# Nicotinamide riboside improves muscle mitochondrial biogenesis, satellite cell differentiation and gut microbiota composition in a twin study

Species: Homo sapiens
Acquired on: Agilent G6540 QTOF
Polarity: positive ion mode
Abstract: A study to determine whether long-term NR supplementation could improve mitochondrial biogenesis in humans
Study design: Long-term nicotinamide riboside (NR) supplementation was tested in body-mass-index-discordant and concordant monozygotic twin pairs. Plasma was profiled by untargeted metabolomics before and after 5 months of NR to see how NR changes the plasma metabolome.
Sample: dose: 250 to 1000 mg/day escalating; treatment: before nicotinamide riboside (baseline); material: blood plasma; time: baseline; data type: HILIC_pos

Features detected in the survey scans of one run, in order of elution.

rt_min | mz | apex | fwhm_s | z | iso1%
4.74 | 736.856 | 6.0e2 | 8 | - | -
4.74 | 636.881 | 4.3e2 | 5 | - | -
4.74 | 517.368 | 4.2e2 | 6 | - | -
4.75 | 413.323 | 7.3e2 | 7 | - | -
4.75 | 1043.300 | 6.6e2 | 8 | - | -
4.75 | 487.361 | 6.4e2 | 6 | - | -
4.75 | 1384.741 | 4.6e2 | 6 | - | -
4.75 | 531.385 | 4.3e2 | 5 | - | -
4.75 | 976.816 | 4.2e2 | 9 | - | -
4.75 | 102.228 | 3.7e2 | 5 | - | -
4.76 | 399.309 | 1.3e3 | 4 | - | -
4.76 | 872.831 | 9.2e2 | 8 | - | -
4.76 | 804.847 | 7.3e2 | 7 | - | -
4.76 | 1349.245 | 5.9e2 | 8 | 2 | 90
4.76 | 1485.217 | 5.8e2 | 7 | - | -
4.76 | 500.901 | 4.0e2 | 7 | - | -
4.77 | 217.105 | 1.4e3 | 12 | - | -
4.77 | 399.307 | 1.2e3 | 9 | - | -
4.77 | 1008.807 | 1.1e3 | 9 | - | -
4.77 | 355.280 | 1.0e3 | 8 | - | -
4.77 | 839.842 | 9.6e2 | 10 | - | -
4.77 | 635.880 | 9.6e2 | 8 | - | -
4.77 | 1247.264 | 7.3e2 | 8 | 2 | 109
4.77 | 1112.784 | 7.1e2 | 10 | - | -
4.77 | 975.318 | 6.7e2 | 7 | - | -
4.77 | 54.924 | 5.8e2 | 6 | - | -
4.77 | 1315.246 | 5.5e2 | 7 | 2 | 170
4.77 | 1383.242 | 5.3e2 | 7 | - | -
4.77 | 55.075 | 5.1e2 | 7 | - | -
4.77 | 261.133 | 4.6e2 | 7 | - | -
4.77 | 259.152 | 4.5e2 | 10 | - | -
4.77 | 1009.300 | 4.3e2 | 6 | - | -
4.77 | 1111.300 | 3.8e2 | 6 | - | -
4.78 | 140.068 | 1.7e3 | 13 | - | -
4.78 | 1212.768 | 1.3e3 | 9 | - | -
4.78 | 1416.730 | 1.1e3 | 7 | 1 | 35
4.78 | 1348.744 | 1.0e3 | 7 | 1 | 51
4.78 | 429.318 | 7.9e2 | 8 | - | -
4.78 | 1281.259 | 6.7e2 | 4 | - | -
4.78 | 1077.293 | 6.4e2 | 7 | - | -
4.78 | 1519.222 | 6.0e2 | 7 | 2 | 142
4.78 | 473.348 | 5.7e2 | 5 | - | -
4.78 | 1451.239 | 5.4e2 | 5 | 2 | 141
4.78 | 245.136 | 3.8e2 | 7 | - | -
4.78 | 430.164 | 3.7e2 | 6 | - | -
4.79 | 1280.756 | 1.5e3 | 7 | - | -
4.79 | 1076.794 | 1.4e3 | 8 | - | -
4.79 | 1144.782 | 1.3e3 | 6 | - | -
4.79 | 940.819 | 1.1e3 | 7 | - | -
4.79 | 355.283 | 1.1e3 | 7 | - | -
4.79 | 1587.199 | 7.7e2 | 7 | 2 | 98
4.79 | 1553.206 | 7.4e2 | 3 | - | -
4.79 | 284.293 | 5.7e2 | 2 | - | -
4.79 | 1213.268 | 5.2e2 | 9 | - | -
4.79 | 1248.763 | 3.7e2 | 9 | - | -
4.80 | 1484.720 | 1.0e3 | 8 | 1 | 42
4.80 | 1383.740 | 1.0e3 | 9 | - | -
4.80 | 369.297 | 7.6e2 | 8 | - | -
4.80 | 1179.276 | 7.1e2 | 7 | 2 | 121
4.80 | 1417.233 | 6.8e2 | 8 | - | -
4.80 | 873.330 | 5.7e2 | 7 | - | -
4.80 | 1233.771 | 4.4e2 | 4 | - | -
4.81 | 703.866 | 7.6e2 | 12 | - | -
4.81 | 1009.310 | 6.4e2 | 8 | - | -
4.81 | 457.350 | 6.0e2 | 9 | - | -
4.81 | 341.266 | 4.6e2 | 6 | - | -
4.81 | 908.827 | 4.1e2 | 6 | - | -
4.81 | 1145.292 | 4.1e2 | 5 | - | -
4.82 | 227.154 | 5.2e2 | 7 | - | -
4.82 | 1288.755 | 4.9e2 | 4 | - | -
4.83 | 1016.800 | 6.0e2 | 7 | - | -
4.83 | 744.845 | 5.2e2 | 6 | - | -
4.83 | 1220.766 | 4.9e2 | 4 | - | -
4.83 | 1236.733 | 4.9e2 | 8 | - | -
4.83 | 1440.699 | 4.7e2 | 5 | - | -
4.83 | 1071.787 | 4.6e2 | 3 | - | -
4.83 | 1168.749 | 4.6e2 | 10 | - | -
4.83 | 676.865 | 4.6e2 | 10 | - | -
4.83 | 1084.789 | 4.3e2 | 4 | - | -
4.83 | 840.845 | 3.9e2 | 9 | - | -
4.84 | 608.876 | 1.5e3 | 9 | - | -
4.84 | 406.329 | 7.3e2 | 20 | - | -
4.84 | 948.814 | 6.2e2 | 5 | - | -
4.84 | 199.126 | 5.9e2 | 6 | - | -
4.84 | 559.517 | 5.3e2 | 15 | - | -
4.84 | 1304.723 | 5.2e2 | 6 | - | -
4.84 | 1372.708 | 5.0e2 | 6 | - | -
4.84 | 208.132 | 4.4e2 | 7 | - | -
4.84 | 830.809 | 4.2e2 | 6 | - | -
4.84 | 1356.742 | 4.1e2 | 5 | - | -
4.84 | 1508.675 | 3.8e2 | 4 | - | -
4.85 | 828.808 | 9.4e2 | 10 | - | -
4.85 | 1032.775 | 7.9e2 | 5 | - | -
4.85 | 896.796 | 7.5e2 | 10 | - | -
4.85 | 1100.765 | 7.0e2 | 7 | - | -
4.85 | 1152.778 | 6.6e2 | 7 | - | -
4.85 | 226.160 | 5.0e2 | 9 | - | -
4.85 | 201.110 | 4.4e2 | 5 | - | -
4.85 | 898.790 | 4.3e2 | 6 | - | -
4.85 | 557.444 | 4.1e2 | 8 | - | -
4.85 | 381.339 | 3.7e2 | 3 | - | -
4.85 | 694.833 | 3.7e2 | 10 | - | -
4.86 | 255.097 | 1.1e3 | 2 | - | -
4.86 | 556.859 | 9.4e2 | 12 | - | -
4.86 | 964.785 | 9.4e2 | 5 | - | -
4.86 | 692.838 | 9.2e2 | 7 | - | -
4.86 | 284.298 | 8.1e2 | 5 | - | -
4.86 | 1100.756 | 5.8e2 | 5 | - | -
4.86 | 762.819 | 5.7e2 | 9 | - | -
4.86 | 237.169 | 5.2e2 | 12 | - | -
4.86 | 251.180 | 4.8e2 | 2 | - | -
4.86 | 138.054 | 4.6e2 | 5 | - | -
4.86 | 378.323 | 4.6e2 | 9 | - | -
4.86 | 425.367 | 4.3e2 | 8 | - | -
4.87 | 250.178 | 1.1e3 | 10 | - | -
4.87 | 540.889 | 9.7e2 | 6 | - | -
4.87 | 316.322 | 7.0e2 | 9 | - | -
4.87 | 571.460 | 7.0e2 | 13 | - | -
4.87 | 237.233 | 5.4e2 | 6 | - | -
4.87 | 242.223 | 5.3e2 | 8 | - | -
4.87 | 587.546 | 4.7e2 | 7 | - | -
4.87 | 265.115 | 4.5e2 | 4 | - | -
4.88 | 377.327 | 7.2e2 | 15 | - | -
4.88 | 336.313 | 4.9e2 | 15 | - | -
4.88 | 196.144 | 4.7e2 | 4 | - | -
4.88 | 558.855 | 3.9e2 | 10 | - | -
4.89 | 182.079 | 1.6e3 | 4 | - | -
4.89 | 133.032 | 1.5e3 | 2 | - | -
4.89 | 194.022 | 1.4e3 | 3 | - | -
4.89 | 601.946 | 9.7e2 | 2 | - | -
4.89 | 624.845 | 8.6e2 | 12 | - | -
4.89 | 533.960 | 8.2e2 | 2 | - | -
4.89 | 104.053 | 7.1e2 | 2 | - | -
4.89 | 941.882 | 5.8e2 | 2 | - | -
4.89 | 1009.871 | 4.8e2 | 2 | - | -
4.89 | 744.853 | 4.7e2 | 4 | - | -
4.90 | 174.124 | 6.6e2 | 22 | - | -
4.90 | 490.871 | 6.3e2 | 9 | - | -
4.90 | 453.398 | 4.4e2 | 28 | - | -
4.91 | 103.955 | 1.8e3 | 14 | - | -
4.91 | 144.102 | 1.6e3 | 3 | - | -
4.91 | 420.884 | 1.2e3 | 12 | - | -
4.91 | 540.447 | 1.2e3 | 20 | - | -
4.91 | 413.266 | 1.2e3 | 12 | 1 | 36
4.91 | 312.326 | 5.4e2 | 15 | - | -
4.91 | 195.186 | 4.4e2 | 7 | - | -
4.91 | 818.781 | 4.0e2 | 6 | - | -
4.92 | 760.822 | 1.0e3 | 10 | - | -
4.92 | 352.898 | 9.0e2 | 12 | - | -
4.92 | 422.880 | 4.2e2 | 5 | - | -
4.93 | 488.872 | 1.3e3 | 11 | - | -
4.93 | 125.032 | 6.4e2 | 7 | - | -
4.93 | 628.497 | 6.2e2 | 10 | - | -
4.93 | 251.183 | 5.6e2 | 8 | - | -
4.94 | 364.341 | 1.0e3 | 21 | - | -
4.94 | 483.409 | 9.3e2 | 39 | - | -
4.94 | 685.434 | 7.0e2 | 9 | - | -
4.94 | 409.372 | 5.3e2 | 8 | - | -
4.94 | 391.342 | 4.8e2 | 7 | - | -
4.94 | 199.130 | 4.6e2 | 5 | - | -
4.94 | 410.855 | 4.0e2 | 5 | - | -
4.95 | 129.103 | 9.2e2 | 10 | - | -
4.95 | 239.148 | 7.8e2 | 9 | - | -
4.95 | 295.213 | 4.2e2 | 10 | - | -
4.96 | 216.923 | 1.7e3 | 10 | - | -
4.96 | 496.421 | 1.1e3 | 51 | - | -
4.96 | 105.954 | 8.7e2 | 16 | - | -
4.96 | 439.382 | 8.3e2 | 18 | - | -
4.97 | 243.288 | 7.7e2 | 13 | - | -
4.97 | 284.910 | 7.1e2 | 6 | - | -
4.97 | 311.256 | 4.3e2 | 24 | - | -
4.98 | 308.294 | 8.5e2 | 4 | - | -
4.98 | 600.467 | 8.2e2 | 38 | 1 | 35
4.98 | 378.327 | 6.1e2 | 4 | - | -
4.98 | 614.817 | 4.2e2 | 5 | - | -
4.99 | 160.097 | 1.8e3 | 3 | - | -
4.99 | 157.133 | 6.2e2 | 17 | - | -
4.99 | 322.285 | 5.1e2 | 9 | - | -
4.99 | 546.831 | 4.7e2 | 6 | - | -
4.99 | 308.270 | 3.8e2 | 7 | - | -
5.00 | 218.921 | 7.4e2 | 10 | - | -
5.00 | 256.177 | 6.5e2 | 11 | - | -
5.00 | 707.491 | 6.2e2 | 16 | - | -
5.00 | 351.329 | 4.3e2 | 6 | - | -
5.00 | 244.190 | 3.8e2 | 5 | - | -
5.00 | 290.285 | 3.7e2 | 6 | - | -
5.01 | 226.158 | 7.2e2 | 23 | - | -
5.02 | 408.368 | 1.3e3 | 51 | - | -
5.02 | 193.143 | 9.8e2 | 5 | - | -
5.02 | 168.124 | 6.5e2 | 4 | - | -
5.02 | 295.209 | 5.2e2 | 7 | - | -
5.02 | 391.343 | 4.4e2 | 5 | - | -
5.02 | 557.447 | 4.1e2 | 14 | - | -
5.02 | 381.340 | 4.1e2 | 21 | - | -
5.02 | 363.311 | 3.9e2 | 19 | - | -
5.03 | 280.987 | 1.8e3 | 5 | - | -
5.03 | 210.161 | 5.0e2 | 21 | - | -
5.03 | 308.298 | 4.0e2 | 4 | - | -
5.04 | 259.006 | 2.0e3 | 3 | - | -
5.04 | 178.088 | 1.7e3 | 4 | - | -
5.04 | 382.379 | 1.5e3 | 6 | - | -
5.04 | 326.993 | 8.4e2 | 4 | - | -
5.04 | 300.201 | 5.4e2 | 11 | - | -
5.04 | 469.393 | 5.1e2 | 58 | - | -
5.04 | 628.501 | 4.3e2 | 6 | - | -
5.04 | 131.163 | 4.2e2 | 8 | - | -
5.05 | 761.048 | 1.9e3 | 2 | 1 | 56
5.05 | 571.039 | 1.4e3 | 2 | - | -
5.05 | 348.974 | 1.3e3 | 5 | - | -
5.05 | 212.147 | 8.7e2 | 13 | - | -
5.05 | 234.983 | 8.6e2 | 4 | - | -
5.05 | 114.055 | 8.5e2 | 9 | - | -
5.05 | 538.984 | 8.0e2 | 3 | - | -
5.06 | 272.956 | 5.3e2 | 5 | - | -
5.07 | 158.068 | 7.3e2 | 5 | - | -
5.07 | 209.139 | 4.2e2 | 4 | - | -
5.08 | 424.363 | 1.4e3 | 29 | - | -
5.08 | 435.321 | 5.2e2 | 15 | - | -
5.08 | 237.233 | 5.1e2 | 6 | - | -
5.08 | 644.493 | 4.6e2 | 27 | - | -
5.08 | 128.083 | 4.5e2 | 6 | - | -
5.09 | 180.049 | 1.7e3 | 4 | - | -
5.09 | 294.939 | 1.2e3 | 6 | - | -
5.09 | 216.923 | 9.0e2 | 8 | - | -
5.09 | 284.909 | 7.1e2 | 10 | - | -
5.09 | 237.168 | 7.0e2 | 9 | - | -
5.09 | 308.293 | 6.1e2 | 12 | - | -
5.09 | 218.919 | 5.0e2 | 6 | - | -
5.09 | 215.135 | 4.9e2 | 7 | - | -
5.09 | 428.338 | 4.0e2 | 3 | - | -
5.10 | 452.394 | 1.4e3 | 42 | - | -
5.10 | 570.457 | 1.4e3 | 38 | - | -
5.10 | 241.155 | 1.4e3 | 20 | - | -
5.10 | 266.223 | 6.0e2 | 11 | - | -
5.10 | 199.133 | 5.5e2 | 5 | - | -
5.10 | 193.146 | 5.4e2 | 5 | - | -
5.10 | 702.537 | 5.1e2 | 9 | - | -
5.10 | 352.894 | 3.8e2 | 6 | - | -
5.11 | 111.092 | 5.6e2 | 10 | - | -
5.11 | 272.232 | 4.9e2 | 5 | - | -
5.11 | 172.108 | 4.8e2 | 11 | - | -
5.11 | 224.096 | 4.5e2 | 5 | - | -
5.11 | 170.130 | 4.4e2 | 3 | - | -
5.12 | 148.097 | 2.0e3 | 3 | - | -
5.12 | 140.068 | 1.0e3 | 5 | - | -
5.12 | 55.054 | 8.4e2 | 3 | - | -
5.12 | 351.327 | 4.7e2 | 4 | - | -
5.12 | 664.458 | 4.6e2 | 15 | - | -
5.13 | 296.010 | 2.0e3 | 2 | - | -
5.13 | 323.218 | 1.9e3 | 2 | - | -
5.13 | 228.021 | 8.6e2 | 3 | - | -
5.13 | 103.039 | 7.3e2 | 3 | - | -
5.13 | 386.125 | 5.8e2 | 5 | - | -
5.13 | 217.993 | 5.2e2 | 3 | - | -
5.13 | 599.236 | 4.9e2 | 4 | - | -
5.13 | 200.067 | 4.2e2 | 2 | - | -
5.14 | 60.080 | 8.2e2 | 4 | - | -
5.14 | 144.103 | 5.4e2 | 6 | - | -
5.14 | 778.517 | 5.2e2 | 3 | - | -
5.14 | 501.197 | 4.9e2 | 5 | - | -
5.14 | 513.419 | 4.6e2 | 21 | - | -
5.14 | 166.123 | 4.5e2 | 7 | - | -
5.14 | 157.169 | 3.8e2 | 7 | - | -
5.15 | 430.161 | 2.0e3 | 4 | 1 | 28
5.15 | 359.124 | 1.7e3 | 3 | - | -
5.15 | 154.027 | 1.4e3 | 3 | - | -
5.15 | 160.108 | 1.1e3 | 4 | - | -
5.15 | 334.137 | 6.1e2 | 3 | - | -
5.15 | 196.125 | 5.0e2 | 14 | - | -
5.15 | 281.192 | 4.5e2 | 5 | - | -
5.16 | 209.136 | 6.6e2 | 6 | - | -
5.17 | 168.123 | 9.1e2 | 26 | - | -
5.17 | 537.536 | 8.4e2 | 9 | - | -
5.17 | 391.345 | 5.0e2 | 6 | - | -
5.17 | 213.196 | 4.1e2 | 18 | - | -
5.18 | 382.379 | 9.8e2 | 11 | - | -
5.18 | 227.174 | 8.3e2 | 13 | - | -
5.18 | 119.016 | 6.7e2 | 4 | - | -
5.19 | 391.284 | 1.2e3 | 12 | - | -
5.19 | 364.341 | 9.5e2 | 18 | - | -
5.19 | 378.327 | 4.9e2 | 7 | - | -
5.19 | 223.116 | 4.7e2 | 8 | - | -
5.19 | 136.044 | 4.3e2 | 4 | - | -
5.19 | 565.569 | 4.3e2 | 7 | - | -
5.20 | 237.232 | 4.4e2 | 11 | - | -
5.21 | 215.138 | 7.5e2 | 4 | - | -
5.21 | 242.222 | 7.2e2 | 7 | - | -
5.21 | 707.493 | 7.1e2 | 9 | - | -
5.21 | 272.235 | 6.1e2 | 12 | - | -
5.21 | 409.373 | 4.4e2 | 4 | - | -
5.21 | 276.193 | 4.1e2 | 6 | - | -
5.22 | 295.211 | 5.6e2 | 5 | - | -
5.22 | 208.170 | 3.9e2 | 7 | - | -
5.23 | 251.184 | 7.2e2 | 14 | - | -
5.23 | 336.315 | 6.7e2 | 3 | - | -
5.23 | 309.227 | 5.3e2 | 12 | - | -
5.23 | 89.059 | 5.2e2 | 9 | - | -
5.23 | 289.293 | 4.3e2 | 7 | - | -
5.23 | 541.450 | 4.0e2 | 29 | - | -
5.23 | 312.326 | 3.9e2 | 5 | - | -
5.23 | 195.185 | 3.9e2 | 14 | - | -
5.24 | 142.097 | 6.2e2 | 13 | - | -
5.24 | 136.111 | 4.6e2 | 13 | - | -
5.24 | 156.113 | 4.3e2 | 12 | - | -
5.24 | 157.133 | 4.2e2 | 21 | - | -
5.25 | 205.068 | 1.9e3 | 2 | - | -
5.25 | 658.514 | 4.9e2 | 7 | - | -
5.25 | 265.118 | 4.0e2 | 6 | - | -
5.26 | 212.146 | 9.4e2 | 9 | - | -
5.27 | 600.473 | 6.1e2 | 9 | - | -
5.27 | 196.145 | 5.5e2 | 7 | - | -
5.27 | 90.935 | 4.4e2 | 20 | - | -
5.27 | 179.128 | 3.7e2 | 4 | - | -
5.29 | 497.426 | 4.6e2 | 4 | - | -
5.29 | 351.329 | 4.5e2 | 7 | - | -
5.29 | 156.948 | 4.2e2 | 8 | - | -
5.29 | 226.189 | 4.1e2 | 10 | - | -
5.29 | 59.060 | 3.7e2 | 7 | - | -
5.30 | 222.113 | 1.2e3 | 30 | - | -
5.30 | 150.114 | 6.1e2 | 5 | - | -
5.30 | 336.311 | 5.4e2 | 3 | - | -
5.30 | 156.109 | 5.3e2 | 6 | - | -
5.30 | 425.363 | 5.2e2 | 11 | - | -
5.31 | 244.190 | 5.1e2 | 10 | - | -
5.31 | 370.085 | 4.4e2 | 2 | - | -
5.31 | 111.091 | 4.1e2 | 4 | - | -
5.32 | 243.286 | 8.0e2 | 4 | - | -
5.32 | 457.161 | 6.5e2 | 9 | - | -
5.32 | 276.197 | 4.5e2 | 4 | - | -
5.32 | 155.083 | 4.4e2 | 7 | - | -
5.32 | 585.478 | 4.1e2 | 2 | - | -
5.32 | 217.105 | 3.7e2 | 6 | - | -
5.33 | 528.197 | 5.4e2 | 10 | - | -
5.33 | 322.286 | 5.2e2 | 20 | - | -
5.33 | 378.317 | 4.0e2 | 3 | - | -
5.34 | 123.045 | 2.0e3 | 3 | - | -
5.34 | 119.049 | 1.3e3 | 2 | - | -
5.34 | 599.236 | 1.1e3 | 4 | - | -
5.34 | 225.132 | 7.3e2 | 15 | - | -
5.34 | 266.174 | 7.2e2 | 6 | - | -
5.34 | 330.097 | 5.7e2 | 5 | - | -
5.34 | 472.172 | 4.9e2 | 16 | - | -
5.34 | 334.137 | 4.8e2 | 13 | - | -
5.35 | 416.147 | 1.5e3 | 7 | - | -
5.35 | 221.096 | 1.0e3 | 3 | - | -
5.35 | 243.077 | 5.8e2 | 4 | - | -
5.35 | 272.230 | 4.2e2 | 4 | - | -
5.35 | 158.092 | 3.8e2 | 19 | - | -
5.36 | 386.124 | 8.6e2 | 20 | 1 | 33
5.36 | 376.301 | 8.3e2 | 16 | - | -
5.36 | 213.121 | 3.7e2 | 4 | - | -
5.37 | 359.125 | 1.8e3 | 21 | - | -
5.37 | 138.056 | 6.7e2 | 11 | - | -
5.37 | 309.225 | 4.5e2 | 7 | - | -
5.37 | 615.486 | 4.4e2 | 13 | - | -
5.37 | 394.167 | 4.2e2 | 6 | - | -
5.38 | 276.144 | 1.6e3 | 4 | - | -
5.38 | 132.102 | 1.5e3 | 28 | - | -
5.38 | 173.079 | 1.1e3 | 16 | - | -
5.38 | 224.094 | 4.6e2 | 5 | - | -
5.38 | 209.138 | 4.0e2 | 7 | - | -
5.39 | 367.143 | 1.3e3 | 11 | - | -
5.39 | 414.271 | 7.6e2 | 3 | - | -
5.40 | 210.158 | 5.2e2 | 16 | - | -
5.40 | 358.307 | 4.8e2 | 10 | - | -
5.41 | 199.101 | 6.4e2 | 7 | - | -
5.41 | 237.233 | 6.3e2 | 4 | - | -
5.41 | 156.112 | 5.2e2 | 17 | - | -
5.41 | 569.378 | 5.0e2 | 10 | - | -
5.41 | 240.096 | 3.7e2 | 4 | - | -
5.42 | 221.026 | 1.5e3 | 15 | - | -
5.42 | 237.170 | 8.7e2 | 5 | - | -
5.42 | 417.151 | 5.0e2 | 17 | - | -
5.43 | 413.266 | 1.8e3 | 21 | - | -
5.43 | 391.101 | 1.6e3 | 10 | 1 | 19
5.43 | 265.024 | 5.7e2 | 12 | - | -
5.43 | 409.371 | 5.6e2 | 22 | - | -
5.43 | 559.517 | 4.6e2 | 25 | - | -
5.43 | 362.328 | 4.5e2 | 7 | - | -
5.43 | 453.396 | 4.2e2 | 7 | - | -
5.43 | 378.324 | 4.0e2 | 7 | - | -
5.44 | 391.104 | 1.7e3 | 11 | 1 | 19
5.44 | 56.049 | 1.1e3 | 5 | - | -
5.44 | 266.172 | 9.4e2 | 20 | - | -
5.44 | 241.131 | 8.0e2 | 4 | - | -
5.44 | 143.082 | 5.5e2 | 6 | - | -
5.44 | 145.049 | 4.9e2 | 7 | - | -
5.44 | 167.014 | 4.9e2 | 7 | - | -
5.44 | 187.078 | 4.8e2 | 5 | - | -
5.45 | 361.327 | 1.9e3 | 15 | 1 | 22
5.45 | 685.436 | 1.1e3 | 21 | 1 | 58
5.45 | 406.329 | 1.0e3 | 21 | - | -
5.45 | 79.990 | 7.2e2 | 15 | - | -
5.45 | 288.088 | 6.8e2 | 11 | - | -
5.45 | 105.073 | 6.0e2 | 6 | - | -
5.45 | 209.140 | 5.2e2 | 5 | - | -
5.45 | 587.545 | 4.7e2 | 7 | - | -
5.45 | 197.131 | 4.2e2 | 4 | - | -
5.45 | 243.135 | 3.7e2 | 4 | - | -
5.46 | 395.355 | 6.8e2 | 15 | - | -
